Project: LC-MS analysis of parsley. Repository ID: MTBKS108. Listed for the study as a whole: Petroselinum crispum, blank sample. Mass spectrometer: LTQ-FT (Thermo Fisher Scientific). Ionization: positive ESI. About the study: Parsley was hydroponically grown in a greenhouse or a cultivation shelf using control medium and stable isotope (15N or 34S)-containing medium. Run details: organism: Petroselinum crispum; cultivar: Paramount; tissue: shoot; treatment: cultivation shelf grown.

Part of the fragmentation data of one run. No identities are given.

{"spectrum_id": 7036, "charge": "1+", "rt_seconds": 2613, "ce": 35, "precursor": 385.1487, "mz": [144.9837,177.0202,178.9975,195.1187,222.9936,265.1089,295.1752,299.2296,318.9620,320.7018,325.1356,334.8516,339.1301,349.2990,356.7810,367.0916,367.9078,375.9410], "relInt": [37,847,24,79,271,89,317,28,36,53,629,20,999,32,20,632,25,78]}

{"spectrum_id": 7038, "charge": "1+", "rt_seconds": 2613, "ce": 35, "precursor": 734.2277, "mz": [271.0733,420.3155,519.2263,651.2989,690.2919,716.2643], "relInt": [22,54,29,525,999,48]}

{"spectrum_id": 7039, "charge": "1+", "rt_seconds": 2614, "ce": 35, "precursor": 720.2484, "mz": [246.2148,252.1489,270.2265,272.2164,288.1738,301.1364,343.3275,384.2322,402.2837,409.0803,420.2348,451.2228,487.2614,505.2211,570.2827,588.3416,612.3159,702.3607], "relInt": [54,68,999,24,209,182,32,129,130,53,596,27,79,23,403,364,22,67]}

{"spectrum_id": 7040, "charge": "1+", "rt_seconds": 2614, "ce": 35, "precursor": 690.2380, "mz": [246.2285,252.1656,270.1047,271.1314,272.2513,288.1715,289.1633,384.3284,385.3569,402.2253,403.2623,420.2540,421.2446,457.2559,475.1621,540.3033,541.4039,558.2437,559.2565,600.2738,672.2968,673.3683], "relInt": [46,54,729,237,31,464,68,129,42,126,46,999,185,34,33,177,81,768,280,33,35,33]}

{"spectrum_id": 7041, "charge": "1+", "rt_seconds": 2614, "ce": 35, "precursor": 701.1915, "mz": [312.2934,442.1974,484.4078,486.7729,505.7409,525.3387,537.4390,538.2902,539.2599,563.1896,569.5754,647.4704,650.7831,654.5920,657.2479,664.2838,669.1152,674.2615,682.4326,683.2903,689.0969,689.7349], "relInt": [194,141,134,143,239,417,144,316,122,143,138,131,243,207,210,191,457,231,999,358,425,121]}

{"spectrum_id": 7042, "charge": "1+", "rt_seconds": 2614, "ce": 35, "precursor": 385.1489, "mz": [145.0131,176.9802,195.0801,204.1852,223.0737,239.1292,244.9877,265.1733,276.9524,282.0856,295.2197,302.7316,303.6922,325.2382,339.1693,341.0705,348.2116,349.1594,355.3529,357.2663,366.3680,367.2354], "relInt": [34,999,106,29,445,62,24,84,33,25,487,24,23,861,873,66,34,91,35,28,107,501]}

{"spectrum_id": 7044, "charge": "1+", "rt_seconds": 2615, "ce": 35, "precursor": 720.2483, "mz": [246.2215,252.1281,270.1436,271.1738,288.2401,301.1014,302.2144,343.2198,384.2091,385.2833,402.1958,403.2477,409.2656,420.2442,421.3611,487.1994,505.2886,570.3077,571.3870,588.3176,589.2816,702.3309], "relInt": [49,59,999,124,221,193,36,39,143,29,160,32,59,607,101,68,28,329,105,346,87,50]}

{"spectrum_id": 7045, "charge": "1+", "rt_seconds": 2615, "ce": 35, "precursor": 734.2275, "mz": [420.2577,421.2314,651.2549,652.2225,653.2396,691.2465,692.2579,717.2454], "relInt": [23,21,83,434,21,999,66,61]}

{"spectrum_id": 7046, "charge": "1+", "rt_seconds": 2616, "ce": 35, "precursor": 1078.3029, "mz": [403.4515,535.6304,538.6545,696.9592,697.5609,698.4988,740.1949,783.2062,829.3057,832.4081,837.6941,870.8442,901.6390,915.4354,939.5850,945.4512,946.9089,991.5548,1015.7494,1033.4126,1034.1492,1045.4006], "relInt": [310,166,153,457,999,568,136,131,228,215,202,344,260,338,294,552,333,141,157,165,284,214]}

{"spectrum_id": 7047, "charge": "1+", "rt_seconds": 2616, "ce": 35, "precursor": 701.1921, "mz": [237.2336,309.0085,366.3643,406.4138,431.2456,463.9852,481.4582,524.2815,526.2772,533.4604,538.2432,545.1788,629.1589,647.5759,650.3641,656.4836,657.2740,658.0176,664.6528,673.6273,682.4224,683.4418], "relInt": [173,297,155,179,271,147,165,154,188,162,207,238,220,597,162,165,454,534,162,343,999,207]}

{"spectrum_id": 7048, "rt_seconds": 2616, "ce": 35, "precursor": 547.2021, "mz": [229.0827,326.2162,367.2422,371.2479,374.2234,383.2238,397.4830,415.1432,439.3693,457.4251,479.8002,485.2089,492.3594,503.3747,510.3320,511.5494,515.4501,524.5811,528.3986,529.3848,530.4088,537.7907], "relInt": [116,97,203,386,999,112,125,115,178,114,100,91,117,107,101,166,94,121,417,908,142,137]}

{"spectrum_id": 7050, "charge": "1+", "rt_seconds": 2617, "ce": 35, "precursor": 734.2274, "mz": [420.2515,651.2199,652.1816,690.3397,691.2503,716.2226], "relInt": [47,549,87,999,202,61]}

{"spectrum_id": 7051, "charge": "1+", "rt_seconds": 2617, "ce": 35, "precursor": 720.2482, "mz": [246.1793,252.2347,270.1332,271.1424,272.2581,288.1865,301.1610,302.1429,343.2472,384.2894,402.2322,409.1609,420.2587,421.2728,469.2307,487.1996,505.1156,570.3036,571.3544,588.2596,589.4077,702.2962], "relInt": [42,69,999,123,36,213,174,27,44,160,175,58,622,104,29,61,42,329,76,339,88,57]}

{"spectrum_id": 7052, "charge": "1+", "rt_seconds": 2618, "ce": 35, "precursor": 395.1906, "mz": [127.0826,128.9494,146.9788,187.0798,213.1139,230.9476,249.0027,309.1228,333.2296,340.7189,351.0706,358.9251,372.2350,376.2411,377.0687,386.3191], "relInt": [20,40,98,27,28,167,177,28,26,55,290,178,22,91,999,30]}

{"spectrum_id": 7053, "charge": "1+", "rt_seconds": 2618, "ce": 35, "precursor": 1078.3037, "mz": [375.0475,403.3156,404.3419,564.9794,687.0586,697.3646,698.4191,707.3511,727.6919,766.9843,906.4133,909.6592,916.4623,934.5334,982.6750,992.6208,1023.3796,1033.4336,1034.3625,1048.4222,1059.5573,1060.6986], "relInt": [96,81,166,98,93,999,447,85,191,78,164,113,348,75,153,125,89,467,274,182,151,442]}

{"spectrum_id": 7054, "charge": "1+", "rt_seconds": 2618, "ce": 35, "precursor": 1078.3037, "mz": [403.3752,428.8381,513.3682,565.5615,566.5770,572.1937,674.5613,683.1014,697.5972,698.2814,723.5031,782.2341,948.9309,964.6509,975.5712,1003.3071,1021.3699,1034.0398,1035.0764,1042.4250,1057.1198,1062.5901], "relInt": [535,113,197,162,308,108,298,280,535,674,156,139,599,198,271,268,656,358,999,143,174,143]}

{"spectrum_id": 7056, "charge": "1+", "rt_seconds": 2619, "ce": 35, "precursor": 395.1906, "mz": [129.0861,146.8893,187.1435,230.9846,249.0324,333.0480,340.3659,341.1950,350.9996,359.0476,376.2247,377.0079], "relInt": [29,82,25,133,183,27,30,30,161,144,137,999]}

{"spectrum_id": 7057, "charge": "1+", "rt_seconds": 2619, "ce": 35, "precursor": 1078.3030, "mz": [403.0974,404.0827,565.2775,697.6368,698.4692,742.1591,793.2020,812.2378,831.4683,857.4384,864.5726,873.0508,886.3517,901.8976,916.2036,928.2594,929.9674,1019.5490,1030.4163,1035.4854,1043.5194,1060.6370], "relInt": [291,428,155,891,510,254,363,431,169,774,347,522,176,354,410,525,995,208,499,999,428,154]}

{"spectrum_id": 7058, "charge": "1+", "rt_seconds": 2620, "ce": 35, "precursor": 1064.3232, "mz": [428.3754,488.2476,515.1321,546.5549,594.2736,613.5488,619.4691,814.4718,815.5803,816.4081,827.7808,865.2528,876.5958,888.0908,902.2697,909.3743,912.6786,919.6046,974.7144,1020.2920,1045.5610,1046.6064], "relInt": [210,202,253,190,292,762,266,443,194,590,286,257,179,344,517,248,168,999,183,185,838,719]}

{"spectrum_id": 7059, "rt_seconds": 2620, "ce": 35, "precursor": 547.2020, "mz": [339.7834,348.1110,368.8295,371.2191,374.2463,375.2227,384.6768,385.4091,413.1413,414.4974,415.1594,483.5300,501.2861,502.9953,509.0707,511.2416,518.7556,519.4287,526.7529,528.4432,529.2540,530.1627], "relInt": [130,113,141,448,514,147,183,247,133,172,122,224,103,418,223,201,159,154,256,385,999,222]}

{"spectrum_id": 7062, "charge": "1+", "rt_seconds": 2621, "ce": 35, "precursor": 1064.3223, "mz": [332.3176,341.1322,529.4126,544.6274,613.3153,673.2726,710.4183,740.3240,744.1439,783.1965,815.5096,827.1061,877.4691,902.2721,934.2390,935.2065,951.2239,992.8669,1045.1824,1045.8409,1046.6514,1047.8127], "relInt": [233,368,289,181,188,360,182,290,239,395,186,256,214,186,447,586,252,999,636,349,952,448]}

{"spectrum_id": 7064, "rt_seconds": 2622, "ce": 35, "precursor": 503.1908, "mz": [254.1007,311.2234,317.1966,323.0940,338.2328,340.0607,341.1909,349.4013,367.1034,411.2431,412.9424,423.6527,429.2387,431.3065,439.6519,441.4124,443.0594,455.1019,457.8575,459.2790,485.1790,488.3281], "relInt": [118,307,162,373,96,209,309,196,155,105,273,83,91,98,89,147,188,137,383,793,999,134]}

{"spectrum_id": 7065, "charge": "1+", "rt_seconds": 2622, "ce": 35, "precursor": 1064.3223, "mz": [482.6738,634.4543,699.3896,704.6418,721.4020,817.4100,866.5852,889.4504,901.7308,917.6714,938.6156,981.1708,1009.7386,1010.3403,1012.8079,1017.6825,1020.1200,1021.4728,1032.1241,1047.4016], "relInt": [367,232,385,361,153,84,245,283,224,260,81,826,268,349,999,81,283,956,887,250]}

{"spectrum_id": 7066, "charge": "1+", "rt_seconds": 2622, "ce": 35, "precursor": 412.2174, "mz": [126.8819,249.1413,297.1032,302.3221,322.3593,326.2925,331.6589,352.0387,359.0895,366.3800,376.4073,377.0583,382.0939,383.4544,385.1955,393.4840,394.2183,395.0482,398.3163,403.1807], "relInt": [38,26,25,37,32,58,27,22,68,36,140,309,34,28,24,110,331,999,24,57]}

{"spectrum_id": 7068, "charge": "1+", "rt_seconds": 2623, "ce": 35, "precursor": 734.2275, "mz": [420.2672,421.3199,651.3599,652.2360,691.2249,692.2881,717.2472], "relInt": [20,23,95,394,999,35,52]}

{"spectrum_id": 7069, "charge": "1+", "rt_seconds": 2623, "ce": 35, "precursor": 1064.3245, "mz": [367.7843,389.0461,432.3158,563.5740,704.2458,744.5605,761.3241,782.6119,844.3500,882.5533,902.2041,903.5625,958.0837,975.9022,979.5881,981.2800,986.5854,1004.8196,1019.7693,1021.6338], "relInt": [275,195,67,72,161,85,89,125,58,208,107,108,321,300,151,999,572,341,93,283]}

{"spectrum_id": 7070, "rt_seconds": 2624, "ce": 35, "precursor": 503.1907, "mz": [255.1285,308.3135,311.1476,322.1704,323.3855,340.1400,341.2182,351.1589,355.2171,356.3635,370.9541,383.3540,405.3271,413.4153,457.1814,458.2364,459.2241,467.3819,471.3583,484.4424,485.4003,493.8921], "relInt": [222,347,321,252,341,246,323,439,235,213,742,201,203,250,320,414,735,240,218,996,999,513]}

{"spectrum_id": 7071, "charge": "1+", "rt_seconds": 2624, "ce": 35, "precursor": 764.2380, "mz": [286.3098,296.1465,301.1405,314.2565,332.1923,392.4075,410.1564,433.1274,464.3676,614.3143,632.2733,745.2938], "relInt": [22,39,59,191,280,34,82,21,189,31,999,40]}

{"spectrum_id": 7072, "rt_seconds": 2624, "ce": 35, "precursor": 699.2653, "mz": [254.7858,344.3318,348.9379,421.2256,454.2784,501.3648,507.5540,522.3066,523.3024,536.0268,537.4109,552.1249,572.9655,578.2125,636.7239,638.4142,654.5327,655.1677,663.5732,669.4311,680.7712,681.6220], "relInt": [199,178,106,83,75,375,113,481,362,250,147,183,226,95,130,69,127,148,309,69,999,184]}

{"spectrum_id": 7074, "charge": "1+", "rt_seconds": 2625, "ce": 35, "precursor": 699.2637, "mz": [399.1575,501.2336,523.3722,534.0831,536.1264,537.4839,567.7864,572.0331,581.4113,620.2463,626.4120,630.4399,641.5096,652.7086,654.6027,658.7627,663.5375,666.3773,680.2894,681.5742,684.3521,690.6450], "relInt": [208,182,305,195,348,254,194,253,235,587,254,217,322,703,315,399,446,332,373,999,451,421]}

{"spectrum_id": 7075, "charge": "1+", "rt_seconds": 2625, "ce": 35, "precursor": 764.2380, "mz": [301.1938,314.1798,332.2195,343.1112,392.4316,410.2593,428.2339,446.2917,464.2010,586.1807,614.4414,632.2291,665.6405,718.1528,719.5313,745.3217,746.4328], "relInt": [104,116,213,30,22,90,30,30,230,25,65,999,27,34,20,69,39]}

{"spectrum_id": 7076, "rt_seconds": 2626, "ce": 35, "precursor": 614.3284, "mz": [273.8115,318.1395,329.0951,346.6904,416.3113,424.1499,432.1309,434.3190,438.1022,482.1474,484.1863,489.5624,498.9531,532.5392,547.8168,567.7243,577.4622,578.3159,583.4045,595.4512,596.3153,597.4142], "relInt": [80,193,70,126,98,77,81,271,84,107,118,127,71,92,96,93,135,220,75,370,999,153]}

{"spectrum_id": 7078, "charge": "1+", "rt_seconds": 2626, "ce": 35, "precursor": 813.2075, "mz": [271.1647,403.1947,433.2457,519.1548,632.3276,645.2126,651.2431,663.1474,666.2020,679.1251,681.1116,732.0098,763.1913,768.8815,776.8104,795.0854], "relInt": [295,53,35,185,58,75,165,625,24,22,204,23,20,73,55,999]}

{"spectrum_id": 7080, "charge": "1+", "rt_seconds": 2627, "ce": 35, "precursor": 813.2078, "mz": [271.0953,403.2625,433.0612,519.1755,633.2065,645.2184,651.1218,663.2309,681.0936,768.5507,776.4373,780.5529,794.4649,795.2310], "relInt": [415,95,67,194,24,53,157,653,279,23,23,20,130,999]}

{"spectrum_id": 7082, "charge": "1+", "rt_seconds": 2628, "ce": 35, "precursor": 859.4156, "mz": [296.3681,310.3878,398.9340,447.1248,515.0615,528.8484,611.0602,642.4337,718.6710,737.8438,748.4833,801.2095,808.6609,810.9225,815.4875,823.4128,828.4748,831.0337,832.5599,837.5135,840.9207,841.5388], "relInt": [312,284,211,299,274,220,204,210,496,220,246,225,758,206,334,304,224,658,299,264,999,924]}

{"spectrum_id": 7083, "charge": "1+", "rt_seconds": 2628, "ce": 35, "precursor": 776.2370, "mz": [270.1294,271.1606,288.1378,462.4125,470.3257,488.2219,506.2209,540.3693,558.2805,690.3101,732.3845,757.4730,758.3386], "relInt": [203,38,76,108,28,54,191,61,425,606,999,31,213]}

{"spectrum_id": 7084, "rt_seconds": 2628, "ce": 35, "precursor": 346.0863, "mz": [241.1000,242.0708,271.1216,272.0923,288.1760], "relInt": [999,805,237,35,51]}

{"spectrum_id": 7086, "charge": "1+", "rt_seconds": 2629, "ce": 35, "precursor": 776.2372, "mz": [252.1159,270.1518,271.1884,288.2222,444.3630,462.2659,470.3101,488.3292,506.1992,540.3599,558.3605,690.4329,714.2416,732.3446,757.3881,758.3651], "relInt": [21,217,35,86,32,83,26,47,152,77,469,769,27,999,39,214]}

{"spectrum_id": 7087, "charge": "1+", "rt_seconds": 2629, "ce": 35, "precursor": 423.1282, "mz": [261.0197,405.1912], "relInt": [999,25]}

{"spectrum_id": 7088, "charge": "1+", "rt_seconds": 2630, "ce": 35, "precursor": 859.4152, "mz": [337.3306,465.3622,645.0560,647.3709,649.2822,667.8084,677.5285,681.4831,720.5248,726.5148,727.4013,734.9665,743.4911,784.2452,785.1054,804.4514,811.1921,815.3584,840.4852,841.2950,842.5906,846.2639], "relInt": [82,106,100,135,171,73,82,170,76,100,78,121,78,85,144,86,233,71,271,999,84,237]}

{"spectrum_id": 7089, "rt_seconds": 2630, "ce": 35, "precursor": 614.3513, "mz": [232.2475,270.2358,319.2943,345.9554,434.3842,438.2343,445.2202,449.1893,452.2844,480.2280,481.9912,530.8737,569.1830,577.5162,578.4180,582.0388,584.5395,587.6713,595.1562,596.3593,597.4402,605.5241], "relInt": [61,81,64,69,348,135,66,78,113,84,78,64,60,84,133,102,63,98,314,999,69,98]}

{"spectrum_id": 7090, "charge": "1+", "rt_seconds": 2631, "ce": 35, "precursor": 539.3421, "mz": [273.2352,287.2697,291.1974,305.3711,311.1910,323.0701,341.2339,347.3728,359.2385,377.1384,423.3176,465.2299,474.6647,485.3149,486.1161,493.0129,495.4975,503.1807,504.2326,520.0556,521.1202,522.0090], "relInt": [129,82,134,117,92,147,226,139,193,735,142,81,250,125,89,93,193,188,137,122,999,198]}

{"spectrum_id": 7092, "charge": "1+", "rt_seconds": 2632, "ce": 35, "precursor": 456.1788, "mz": [149.0809,162.0315,179.0510,308.0655,309.1233,315.2184,327.0541,381.2818,411.2455,437.3071,438.2337], "relInt": [39,24,232,999,221,38,395,54,59,61,471]}

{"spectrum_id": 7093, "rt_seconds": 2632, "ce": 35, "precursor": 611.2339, "mz": [317.0797,479.1100,592.1495,593.2798], "relInt": [999,282,23,34]}

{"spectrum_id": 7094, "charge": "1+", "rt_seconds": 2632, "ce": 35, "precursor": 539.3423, "mz": [236.9992,287.3019,290.1057,291.0994,305.2869,323.0569,341.2443,359.0956,376.6948,377.3266,423.2411,439.0614,461.0167,474.0614,493.1174,494.1762,495.2105,503.3418,509.3373,521.1994,522.3155,530.5303], "relInt": [92,108,100,122,231,284,152,215,172,540,100,103,93,262,232,95,214,158,200,999,102,110]}

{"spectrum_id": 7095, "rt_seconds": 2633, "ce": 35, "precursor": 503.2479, "mz": [208.9280,245.1659,311.1031,323.1990,341.1531,351.0425,371.1019,374.1651,387.2073,399.0603,413.1352,417.2544,421.9599,441.2589,457.1674,458.4757,459.2589,467.3255,473.3496,484.6770,485.3315,494.3352], "relInt": [172,257,392,872,538,440,278,163,255,178,307,334,173,259,840,175,521,175,223,249,999,246]}

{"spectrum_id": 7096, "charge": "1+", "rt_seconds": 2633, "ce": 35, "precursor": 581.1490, "mz": [271.2486,287.0912,449.0807,562.3732,563.2695], "relInt": [37,999,287,26,26]}

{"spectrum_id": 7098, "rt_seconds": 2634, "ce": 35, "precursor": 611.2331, "mz": [317.0802,449.2849,479.1624,592.6396,593.3662], "relInt": [999,27,288,20,29]}

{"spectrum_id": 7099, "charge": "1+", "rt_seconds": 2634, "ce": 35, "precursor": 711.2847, "mz": [271.1428,352.0428,434.4751,463.3417,486.0855,530.6357,535.1899,554.3658,564.6196,578.8436,639.2619,647.3497,650.4473,665.5759,666.9421,667.5505,675.4671,682.1019,689.8380,690.4603,692.4816,693.3563], "relInt": [123,103,207,287,101,132,468,116,144,175,93,106,147,104,142,288,327,101,146,107,999,956]}

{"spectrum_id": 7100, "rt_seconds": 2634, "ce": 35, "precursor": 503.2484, "mz": [170.1417,237.2905,245.0657,311.3386,323.2202,341.2318,350.3628,371.2239,373.0972,374.3210,417.3233,427.7829,429.4119,441.4141,443.2025,457.3077,459.0891,467.4239,471.4980,485.2959,486.3456,494.0631], "relInt": [108,95,107,258,431,333,113,197,148,169,147,103,104,136,105,103,496,112,211,999,132,196]}

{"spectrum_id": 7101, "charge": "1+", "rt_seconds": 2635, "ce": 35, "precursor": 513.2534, "mz": [162.9741,263.1229,264.2576,265.2281,320.8519,333.0545,337.1500,349.9572,351.2478,387.9972,390.6653,399.4778,441.2955,451.4405,469.1961,470.3752,477.1845,481.3714,492.1191,494.4490,495.2176,495.9498], "relInt": [123,310,364,289,108,145,147,94,269,175,101,142,232,140,999,110,143,99,95,346,725,144]}

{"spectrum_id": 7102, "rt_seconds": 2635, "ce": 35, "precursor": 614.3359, "mz": [252.1237,288.1230,317.1356,319.2869,320.2139,416.2212,421.0189,434.1949,435.3314,437.2765,438.2335,452.2467,468.1851,471.3030,477.0062,545.1320,570.3201,578.3000,586.3109,595.2601,596.3187,597.4337], "relInt": [92,108,102,96,97,176,108,672,85,108,158,230,110,108,72,74,204,129,90,168,999,154]}

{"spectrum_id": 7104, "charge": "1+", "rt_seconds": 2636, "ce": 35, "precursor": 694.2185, "mz": [231.0105,247.0426,289.1489,301.1956,302.1256,303.1812,338.8990,393.1568,425.1500,443.1704,461.1718,479.0525,517.3082,643.2465,644.4097,647.2396,657.2863,661.3741,662.4976,665.4776,675.3089,676.3061], "relInt": [50,46,73,88,110,75,72,45,84,140,226,104,59,212,92,92,180,158,52,99,999,350]}

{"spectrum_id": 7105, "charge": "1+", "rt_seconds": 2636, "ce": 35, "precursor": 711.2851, "mz": [271.2106,343.3108,384.8283,408.2338,433.4719,499.4996,529.5018,534.5270,535.3431,549.4908,589.1581,597.2689,624.7540,633.5042,638.4947,653.1356,665.5106,667.0135,678.9340,691.8356,692.4877,693.3975], "relInt": [298,205,117,123,211,116,197,140,115,146,133,110,126,329,156,123,119,266,245,300,710,999]}

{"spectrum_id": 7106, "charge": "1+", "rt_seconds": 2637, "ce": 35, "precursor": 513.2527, "mz": [174.8140,203.2050,263.1439,265.2385,287.9923,332.3737,333.2144,345.2652,350.2481,351.1910,388.2071,389.3749,448.8050,453.3711,459.2609,467.0432,469.2811,470.1578,477.3148,494.6822,495.3715,504.3981], "relInt": [126,130,511,370,105,213,131,99,197,135,294,110,147,321,141,388,994,104,142,526,999,181]}

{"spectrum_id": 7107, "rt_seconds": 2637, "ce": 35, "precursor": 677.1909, "mz": [452.2001,501.5755,514.5095,555.3520,561.3843,572.2132,601.5324,612.9354,617.4943,626.3647,630.4941,633.2485,640.4289,641.1736,644.1677,645.1512,650.2643,652.0443,654.1774,658.3646,659.3317,668.9000], "relInt": [154,176,205,165,127,157,143,182,137,139,148,129,188,203,531,184,161,235,359,938,999,168]}

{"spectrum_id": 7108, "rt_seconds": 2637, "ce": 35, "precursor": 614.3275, "mz": [252.1269,273.0670,343.1481,416.3290,434.2181,435.1531,437.2400,438.2695,452.4777,468.3446,485.2804,498.5330,542.1487,548.2821,553.3193,570.2637,571.3454,578.2595,589.5473,595.4503,596.3495,597.4304], "relInt": [260,193,138,465,963,336,171,229,465,186,208,135,139,161,151,339,153,135,452,396,999,544]}

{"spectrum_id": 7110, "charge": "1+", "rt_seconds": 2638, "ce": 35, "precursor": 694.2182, "mz": [205.1037,213.0797,231.0732,247.1154,271.0165,272.9709,289.0982,339.0859,357.0285,374.9378,393.0525,424.6958,443.0784,461.0533,479.0649,625.3989,643.2553,657.3670,661.3024,662.2967,675.2931,676.4321], "relInt": [71,55,91,196,70,121,180,65,105,69,116,82,323,557,306,64,263,218,195,71,999,255]}

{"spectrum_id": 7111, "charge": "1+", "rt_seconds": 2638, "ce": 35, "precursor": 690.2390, "mz": [216.0774,246.1487,252.2507,270.1438,271.1299,288.2789,330.2328,366.2030,379.2338,384.3862,402.3378,420.2455,457.2319,475.2262,540.2418,558.3870,645.4528,671.3548,672.4728], "relInt": [22,32,96,762,123,399,22,24,36,110,143,999,67,39,251,636,36,48,48]}

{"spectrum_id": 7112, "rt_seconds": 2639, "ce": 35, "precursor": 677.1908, "mz": [317.2005,393.3148,465.3044,472.1631,479.7013,481.3826,490.4034,497.4120,501.4659,555.4466,582.5255,616.1493,623.5811,627.1870,633.5062,644.4386,646.4791,648.4327,653.6988,658.3565,659.3969,660.6639], "relInt": [75,79,88,113,77,114,84,76,76,101,122,117,97,614,100,394,252,116,420,999,417,80]}

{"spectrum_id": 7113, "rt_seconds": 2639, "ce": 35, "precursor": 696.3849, "mz": [240.0983,313.2602,317.0219,341.0732,371.2356,446.3118,454.2532,462.0956,481.2544,526.4983,557.4853,574.4483,591.3544,593.6514,602.5568,640.1305,644.9266,650.1769,659.1498,678.2753,679.3290,687.7595], "relInt": [70,62,42,104,44,48,52,31,34,36,43,34,87,31,34,32,114,671,999,75,195,83]}

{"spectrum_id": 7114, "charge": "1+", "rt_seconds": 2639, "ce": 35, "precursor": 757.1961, "mz": [287.0777,309.0497,329.2783,431.1515,449.1264,508.3617,575.0084,576.4846,580.4129,581.2936,595.3118,609.3836,617.5871,623.3293,666.6719,690.0970,702.9199,712.7372,713.4418,738.2079,739.2372,745.9198], "relInt": [962,364,485,190,420,152,189,262,518,156,666,206,261,213,270,182,345,198,793,999,707,397]}

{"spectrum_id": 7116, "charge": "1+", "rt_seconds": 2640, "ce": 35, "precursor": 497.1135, "mz": [334.0683,365.2007,411.3435,451.3563,453.2697,460.2032,461.2168,471.4121,478.2581,479.2642,487.7609], "relInt": [28,28,40,52,322,395,247,21,999,976,28]}
